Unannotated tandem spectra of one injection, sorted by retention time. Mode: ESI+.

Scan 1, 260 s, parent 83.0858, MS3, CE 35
52.8242 222
55.0544 999
63.9281 200

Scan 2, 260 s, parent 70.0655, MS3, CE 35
55.9089 51
59.3985 67
67.6950 65
70.0654 999

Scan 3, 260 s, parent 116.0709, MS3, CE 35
50.5914 796
50.9782 777
51.9044 725
52.2120 999
54.8290 776
55.7511 912
57.0112 750
65.2292 841
66.3821 851
66.7046 767
66.8932 768
71.1188 742
71.6006 810
72.2803 808
72.9875 980
75.5065 757
76.5295 938
78.3218 991
80.0833 783
85.5806 846
86.0853 800
96.2741 833
106.3684 899

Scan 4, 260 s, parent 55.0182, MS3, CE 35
52.7090 999

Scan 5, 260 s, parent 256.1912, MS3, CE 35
52.6132 311
79.8064 342
102.0773 326
148.1800 931
178.2798 999
205.0605 306
238.1841 383

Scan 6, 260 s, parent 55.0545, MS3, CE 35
50.1461 999
52.6060 969

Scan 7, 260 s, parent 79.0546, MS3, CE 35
52.1719 716
55.0218 806
56.7917 783
57.0611 948
57.5011 779
58.0669 912
60.4762 939
63.0198 811
64.6645 713
66.5316 993
68.1052 788
71.1927 999
75.8256 849
77.0384 836

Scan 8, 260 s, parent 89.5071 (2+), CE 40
55.9347 180
72.0448 68
72.0812 99
72.9375 999
73.2223 26
77.9992 99
87.0046 181
99.9482 137
113.9640 938
119.6614 27
131.9753 62
137.1300 30
160.2678 25
178.2815 107

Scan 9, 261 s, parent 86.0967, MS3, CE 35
69.0705 206
86.0968 999

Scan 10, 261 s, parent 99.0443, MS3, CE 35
64.8040 955
69.0506 999

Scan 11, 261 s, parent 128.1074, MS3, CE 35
50.8498 863
51.3443 909
56.8590 835
57.0035 723
58.8815 812
61.1822 845
64.1123 798
68.0012 829
69.4979 851
71.3405 802
79.4149 810
84.0882 847
84.7595 857
89.9254 712
90.1738 919
91.6570 943
97.3889 999
97.7168 798
111.5861 879
111.8550 840

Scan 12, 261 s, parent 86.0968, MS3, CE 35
54.7585 999
60.1725 851
71.5852 982
72.0549 968

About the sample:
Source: Homo sapiens
MS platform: Thermo Fusion Tribrid Orbitrap
Extract: 80% methanol with 0.1% formic acid
Material: feces
Sample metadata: chromatography: Reversed phase; BEH C18 column (2.1 × 100 mm, 1.7 µm particle size; ); treatment: defined diet
Study: Global profiling for human feces
Accession: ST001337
